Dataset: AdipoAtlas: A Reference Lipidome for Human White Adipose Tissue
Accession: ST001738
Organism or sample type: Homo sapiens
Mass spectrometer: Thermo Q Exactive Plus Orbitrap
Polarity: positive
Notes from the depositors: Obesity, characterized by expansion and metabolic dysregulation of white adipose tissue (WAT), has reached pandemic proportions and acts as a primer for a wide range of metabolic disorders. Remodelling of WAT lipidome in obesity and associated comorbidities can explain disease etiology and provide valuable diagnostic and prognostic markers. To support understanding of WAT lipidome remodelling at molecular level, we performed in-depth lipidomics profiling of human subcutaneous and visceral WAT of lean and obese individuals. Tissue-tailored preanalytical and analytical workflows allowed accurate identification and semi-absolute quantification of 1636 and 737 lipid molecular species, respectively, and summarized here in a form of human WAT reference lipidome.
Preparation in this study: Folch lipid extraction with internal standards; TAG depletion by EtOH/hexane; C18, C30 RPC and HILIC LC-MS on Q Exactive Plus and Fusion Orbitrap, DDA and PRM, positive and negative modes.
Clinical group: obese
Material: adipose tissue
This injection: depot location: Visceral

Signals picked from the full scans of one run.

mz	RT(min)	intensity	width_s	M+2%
158.027	3.52	1.7e7	4	-
141.000	3.52	5.6e6	7	-
146.980	3.54	6.6e6	6	-
144.982	3.55	1.4e7	5	-
103.132	3.55	1.2e7	9	-
226.951	3.59	2.1e6	8	-
158.027	3.63	1.6e7	5	-
103.132	3.63	1.1e7	3	-
103.956	3.63	3.0e6	5	-
146.980	3.65	6.2e6	3	-
141.000	3.65	5.4e6	6	-
158.027	3.68	1.6e7	5	-
103.956	3.68	2.9e6	5	-
146.980	3.70	6.4e6	4	-
144.982	3.75	1.3e7	6	-
381.297	3.75	5.7e6	7	2
397.271	3.75	2.1e6	8	9
158.027	3.76	1.8e7	4	-
141.000	3.76	5.9e6	7	-
103.132	3.77	1.1e7	3	-
103.956	3.78	3.0e6	5	-
226.951	3.82	2.1e6	6	-
215.089	3.84	2.0e6	4	-
226.951	3.86	2.2e6	3	-
144.982	3.87	1.3e7	5	-
214.095	3.87	2.0e6	87	-
158.027	3.88	1.7e7	6	-
141.000	3.88	6.0e6	6	-
103.956	3.88	2.8e6	3	-
146.980	3.90	6.1e6	14	-
103.956	3.91	2.7e6	2	-
144.982	3.95	1.3e7	4	-
103.956	3.95	2.8e6	2	-
118.065	3.95	2.1e6	91	-
100.076	3.96	4.4e6	7	-
141.000	3.97	5.9e6	12	-
158.027	4.00	1.8e7	4	-
144.982	4.00	1.3e7	4	-
146.980	4.01	5.7e6	3	-
103.956	4.01	2.6e6	4	-
158.027	4.06	1.8e7	4	-
118.087	4.06	2.3e6	13	-
103.956	4.07	2.7e6	6	-
226.951	4.08	2.4e6	11	-
141.000	4.11	5.5e6	3	-
158.027	4.12	1.7e7	4	-
146.980	4.12	5.8e6	7	-
144.982	4.17	1.3e7	2	-
103.132	4.18	1.2e7	11	-
103.956	4.21	2.7e6	5	-
103.132	4.21	1.1e7	2	-
226.951	4.24	2.4e6	5	-
141.000	4.25	5.9e6	16	-
158.027	4.26	1.9e7	20	-
103.956	4.31	2.5e6	2	-
144.982	4.34	1.3e7	21	-
146.980	4.34	5.8e6	2	-
226.951	4.36	2.4e6	9	-
146.980	4.39	5.8e6	3	-
103.956	4.40	2.6e6	6	-
118.087	4.41	2.4e6	64	-
141.000	4.42	6.0e6	6	-
146.980	4.45	5.8e6	16	-
103.132	4.46	1.2e7	6	-
100.076	4.46	4.3e6	5	-
360.324	4.48	4.2e6	7	-
376.298	4.48	2.9e6	7	-
338.342	4.50	2.7e7	9	3
100.076	4.50	4.7e6	12	-
103.956	4.53	2.6e6	6	-
141.000	4.57	5.8e6	9	-
226.951	4.63	2.6e6	7	-
158.027	4.65	1.8e7	2	-
103.132	4.66	1.0e7	2	-
103.956	4.66	2.7e6	10	-
146.980	4.68	5.5e6	9	-
226.951	4.69	2.6e6	5	-
103.132	4.75	1.1e7	4	-
100.076	4.78	4.6e6	9	-
215.089	4.81	2.1e6	34	-
158.027	4.82	1.8e7	8	-
144.982	4.84	1.1e7	9	-
103.956	4.84	2.4e6	7	-
146.980	4.85	5.1e6	6	-
141.000	4.86	6.2e6	4	-
214.095	4.86	2.0e6	27	6
141.000	4.90	6.2e6	11	-
226.951	4.93	2.8e6	8	-
100.076	4.95	4.5e6	2	-
103.956	4.96	2.3e6	3	-
144.982	4.99	1.1e7	9	-
146.980	4.99	4.9e6	5	-
100.076	5.00	4.5e6	4	-
103.956	5.00	2.3e6	5	-
158.027	5.02	2.0e7	4	-
103.132	5.05	1.1e7	2	-
431.179	5.05	2.2e6	9	-
146.980	5.07	5.2e6	6	-
226.951	5.08	2.7e6	4	-
103.956	5.08	2.4e6	6	-
100.076	5.09	4.5e6	11	-
141.000	5.10	6.5e6	5	-
141.000	5.16	6.2e6	5	-
226.951	5.17	2.7e6	5	-
103.132	5.18	1.2e7	9	-
103.956	5.18	2.4e6	6	-
146.980	5.21	4.9e6	4	-
100.076	5.23	4.5e6	2	-
141.000	5.25	6.3e6	3	-
146.980	5.29	4.9e6	4	-
103.956	5.29	2.2e6	9	-
144.982	5.30	1.1e7	4	-
146.980	5.32	4.9e6	3	-
226.951	5.35	2.8e6	13	-
144.982	5.36	1.0e7	9	-
158.027	5.38	1.9e7	24	-
103.132	5.41	1.1e7	4	-
146.980	5.42	4.6e6	3	-
103.132	5.48	1.2e7	6	-
144.982	5.50	1.0e7	11	-
103.956	5.51	2.3e6	18	-
141.000	5.53	6.6e6	22	-
226.951	5.55	2.8e6	8	-
146.980	5.56	4.4e6	4	-
146.980	5.59	4.4e6	4	-
103.132	5.61	1.1e7	3	-
158.027	5.64	2.1e7	16	-
144.982	5.66	9.6e6	2	-
146.980	5.66	4.3e6	5	-
118.087	5.67	2.4e6	33	-
144.982	5.69	9.5e6	5	-
103.132	5.73	1.1e7	2	-
226.951	5.73	2.9e6	4	-
214.085	5.73	2.0e6	18	-
103.132	5.75	1.1e7	2	-
103.956	5.76	2.1e6	6	-
118.065	5.79	2.1e6	35	-
103.132	5.80	1.1e7	8	-
146.980	5.81	4.6e6	9	-
144.982	5.82	9.3e6	5	-
141.000	5.82	6.3e6	2	-
158.027	5.86	2.1e7	13	-
146.980	5.87	4.0e6	3	-
226.951	5.90	3.0e6	3	-
103.956	5.91	2.0e6	6	-
141.000	5.92	6.4e6	6	-
215.089	5.92	2.1e6	95	-
144.982	5.93	9.2e6	4	-
214.084	5.93	2.0e6	10	-
146.980	5.93	4.4e6	5	-
158.027	5.95	2.0e7	6	-
214.085	5.99	2.0e6	8	-
103.956	6.01	2.2e6	6	-
118.065	6.02	2.0e6	35	-
214.095	6.04	2.2e6	6	-
103.132	6.07	1.2e7	15	-
158.027	6.08	2.2e7	10	-
146.980	6.08	4.2e6	5	-
385.346	6.08	3.3e6	9	4
103.956	6.09	2.2e6	24	-
103.132	6.10	1.1e7	2	-
141.000	6.12	7.0e6	11	-
144.982	6.15	9.5e6	20	-
214.095	6.21	2.1e6	37	-
141.000	6.22	6.7e6	5	-
141.000	6.26	6.0e6	2	-
158.027	6.28	2.0e7	5	-
144.982	6.30	8.4e6	4	-
146.980	6.30	3.9e6	4	-
158.027	6.32	2.0e7	2	-
226.951	6.33	3.1e6	16	-
214.085	6.35	2.1e6	21	-
144.982	6.38	8.3e6	10	-
146.980	6.38	3.9e6	5	-
146.980	6.43	3.5e6	4	-
226.951	6.43	3.0e6	2	-
214.084	6.43	2.0e6	13	-
118.065	6.44	2.1e6	3	-
103.132	6.47	1.1e7	3	-
1194.818	6.50	4.1e6	7	33
100.076	6.51	4.7e6	34	-
158.027	6.54	2.1e7	7	-
141.000	6.55	7.1e6	19	-
144.982	6.58	8.3e6	6	-
146.980	6.58	4.1e6	10	-
144.982	6.62	8.1e6	3	-
226.951	6.63	2.9e6	4	-
214.084	6.65	2.2e6	9	-
158.027	6.66	2.2e7	7	-
144.982	6.66	8.1e6	4	-
226.951	6.66	3.1e6	9	-
149.023	6.67	2.0e6	17	-
141.000	6.71	6.4e6	4	-
214.084	6.71	2.4e6	6	-
118.065	6.73	2.1e6	50	-
103.132	6.76	1.1e7	4	-
146.980	6.77	3.7e6	6	-
103.956	6.78	2.0e6	10	-
144.982	6.82	8.2e6	30	-
103.131	6.83	1.2e7	6	-
758.569	6.85	4.4e6	23	15
118.087	6.85	2.5e6	113	-
100.076	6.86	4.7e6	14	-
214.084	6.87	2.1e6	11	-
146.980	6.94	3.9e6	7	-
561.449	6.94	3.3e6	11	8
158.027	6.96	2.1e7	22	-
141.000	6.96	6.5e6	16	-
146.980	6.98	3.8e6	3	-
226.951	6.99	2.9e6	3	-
141.000	7.02	6.2e6	2	-
214.084	7.02	2.0e6	7	-
100.076	7.03	4.6e6	7	-
587.465	7.06	3.3e6	15	-
158.027	7.08	2.1e7	7	5
680.480	7.08	6.9e6	9	12
215.089	7.08	2.2e6	13	-
663.453	7.08	2.4e7	9	11
685.435	7.08	8.1e6	10	11
701.409	7.08	5.6e6	10	10
214.084	7.08	2.1e6	8	-
582.509	7.10	2.1e6	13	-
141.000	7.13	6.7e6	7	-
146.980	7.13	3.8e6	15	-
158.027	7.18	2.2e7	8	-
141.000	7.18	6.8e6	4	-
149.023	7.21	2.0e6	10	-
141.000	7.24	6.6e6	2	-
144.982	7.25	8.8e6	4	-
215.089	7.26	2.4e6	31	-
146.980	7.27	3.7e6	6	-
226.951	7.28	3.2e6	7	-
214.084	7.28	2.3e6	26	-
613.480	7.29	3.2e6	11	9
629.454	7.31	2.0e6	11	10
158.027	7.33	2.1e7	6	-
141.000	7.33	6.7e6	2	-
214.095	7.33	2.0e6	24	-
103.132	7.34	1.1e7	3	-
118.065	7.34	2.0e6	9	-
100.076	7.37	4.6e6	17	-
159.011	7.41	2.0e6	7	-
141.000	7.44	6.5e6	3	-
141.000	7.48	7.2e6	5	-
226.951	7.48	3.0e6	13	-
214.084	7.49	2.1e6	8	-
103.132	7.50	1.1e7	7	-
118.065	7.50	2.1e6	11	-
226.951	7.53	3.0e6	18	-
144.982	7.57	8.6e6	33	-
639.496	7.57	2.0e6	13	-
760.585	7.59	4.1e6	27	-
146.980	7.59	3.8e6	10	-
141.000	7.61	6.6e6	7	-
100.076	7.65	4.4e6	4	-
158.027	7.67	2.1e7	22	-
214.084	7.67	2.2e6	16	-
100.076	7.72	4.7e6	2	-
146.980	7.77	4.0e6	10	-
103.132	7.80	1.1e7	13	-
158.027	7.83	2.2e7	5	-
141.000	7.83	6.3e6	2	-
214.095	7.84	2.1e6	26	-
118.065	7.85	2.1e6	20	-
215.089	7.85	2.4e6	47	-
146.980	7.86	3.8e6	3	-
158.027	7.87	2.1e7	4	5
563.465	7.87	3.9e6	12	7
226.951	7.87	2.7e6	14	-
214.084	7.87	2.3e6	11	-
103.956	7.87	2.1e6	8	-
579.439	7.87	2.0e6	11	-
141.000	7.88	6.6e6	3	-
141.000	7.91	7.1e6	7	-
146.980	7.92	3.9e6	5	-
149.023	7.95	2.0e6	9	-
100.076	7.98	5.0e6	23	-
589.480	8.01	1.4e7	12	-
118.065	8.01	2.1e6	9	-
584.525	8.02	7.5e6	11	9
605.454	8.02	5.6e6	13	7
141.000	8.03	6.9e6	7	-
103.132	8.04	1.1e7	4	-
590.484	8.04	4.8e6	13	-
226.951	8.07	2.8e6	10	-
146.980	8.09	3.9e6	3	-
214.095	8.10	2.0e6	7	-
214.084	8.12	2.1e6	8	-
158.027	8.13	2.2e7	9	1
103.132	8.14	1.1e7	4	-
100.076	8.17	5.1e6	26	-
146.980	8.19	3.8e6	6	-
214.084	8.19	2.1e6	10	-
144.982	8.20	8.5e6	27	-
141.000	8.20	6.8e6	5	-
214.084	8.23	2.3e6	19	-
141.000	8.23	6.5e6	4	-
226.951	8.23	2.7e6	5	-
158.027	8.26	2.1e7	7	-
615.496	8.30	1.5e7	20	-
610.540	8.30	1.0e7	19	9
631.470	8.30	7.0e6	20	-
226.951	8.31	2.6e6	3	-
141.000	8.32	6.9e6	4	-
118.065	8.34	2.0e6	19	-
149.023	8.36	2.2e6	23	-
158.027	8.39	2.3e7	5	-
144.982	8.39	8.1e6	7	-
141.000	8.39	7.3e6	7	-
636.556	8.42	7.6e6	11	10
657.485	8.42	5.9e6	11	6
641.511	8.42	1.1e7	11	10
149.023	8.43	2.1e6	8	-
215.089	8.48	2.2e6	10	-
158.027	8.49	2.3e7	5	-
103.132	8.49	1.1e7	4	-
141.000	8.49	7.4e6	5	-
146.980	8.51	3.8e6	10	-
214.084	8.51	2.1e6	12	-
226.951	8.52	3.0e6	10	-
214.095	8.53	2.0e6	15	-
158.027	8.58	2.1e7	3	-
144.982	8.60	8.7e6	11	-
141.000	8.61	7.6e6	5	-
149.023	8.61	2.0e6	6	-
214.095	8.63	2.1e6	7	-
226.951	8.64	3.1e6	7	-
100.076	8.65	4.7e6	30	-
118.065	8.66	2.0e6	3	-
118.087	8.67	2.3e6	3	-
141.000	8.68	6.8e6	4	-
214.084	8.68	2.2e6	9	-
149.023	8.68	2.0e6	3	-
103.956	8.68	2.0e6	7	-
146.980	8.68	3.9e6	5	-
215.089	8.69	2.2e6	20	-
214.095	8.71	2.1e6	19	-
103.132	8.72	1.1e7	4	-
149.023	8.72	2.1e6	7	-
158.027	8.74	2.2e7	6	-
141.000	8.74	7.0e6	5	-
214.084	8.74	2.4e6	18	-
226.951	8.74	3.2e6	6	-
158.027	8.77	2.2e7	6	5
144.982	8.79	8.4e6	5	-
118.087	8.79	2.4e6	24	-
103.132	8.83	1.2e7	6	-
144.982	8.85	8.2e6	4	-
149.023	8.87	2.0e6	5	-
226.951	8.88	3.2e6	6	-
118.065	8.89	2.0e6	39	-
159.011	8.89	2.0e6	10	-
144.982	8.91	8.2e6	5	-
569.433	8.93	7.5e6	124	-
141.000	8.93	7.0e6	8	-
215.089	8.93	2.2e6	11	-
146.980	8.94	3.6e6	6	-
144.982	8.96	7.8e6	9	-
214.084	9.00	2.3e6	14	-
149.023	9.00	2.1e6	7	-
103.132	9.01	1.1e7	4	-
158.027	9.04	2.3e7	16	-
570.436	9.04	3.0e6	54	-
214.096	9.04	2.0e6	3	-
146.980	9.07	3.9e6	7	-
214.095	9.07	2.1e6	3	-
149.023	9.08	2.1e6	4	-
553.459	9.09	2.8e6	64	-
100.076	9.12	4.0e6	3	-
103.132	9.16	1.2e7	16	-
159.011	9.16	2.0e6	6	-
607.470	9.17	2.2e6	14	-
591.496	9.19	4.3e6	15	-
586.541	9.19	2.3e6	12	13
214.085	9.19	2.0e6	6	-
146.980	9.19	3.4e6	7	-
118.087	9.19	2.5e6	38	-
214.085	9.22	2.2e6	20	-
141.000	9.25	6.8e6	3	-
313.274	9.26	2.3e6	14	-
633.485	9.27	9.8e6	14	6
617.511	9.29	2.4e7	15	9
339.289	9.29	3.1e6	15	-
612.556	9.30	2.1e7	11	9
141.000	9.32	7.3e6	8	-
149.023	9.32	2.1e6	13	-
158.027	9.33	2.4e7	3	-
577.519	9.33	2.6e6	11	10
214.095	9.33	2.1e6	24	-
214.084	9.36	2.1e6	12	-
100.076	9.38	4.9e6	17	-
226.951	9.38	2.6e6	3	-
638.572	9.41	1.4e7	12	11
643.527	9.42	1.7e7	13	-
659.501	9.42	7.3e6	14	8
641.582	9.42	4.3e6	12	8
548.504	9.43	1.5e7	147	-
646.537	9.43	4.8e6	12	-
214.084	9.43	2.4e6	16	-
158.027	9.44	2.3e7	11	-
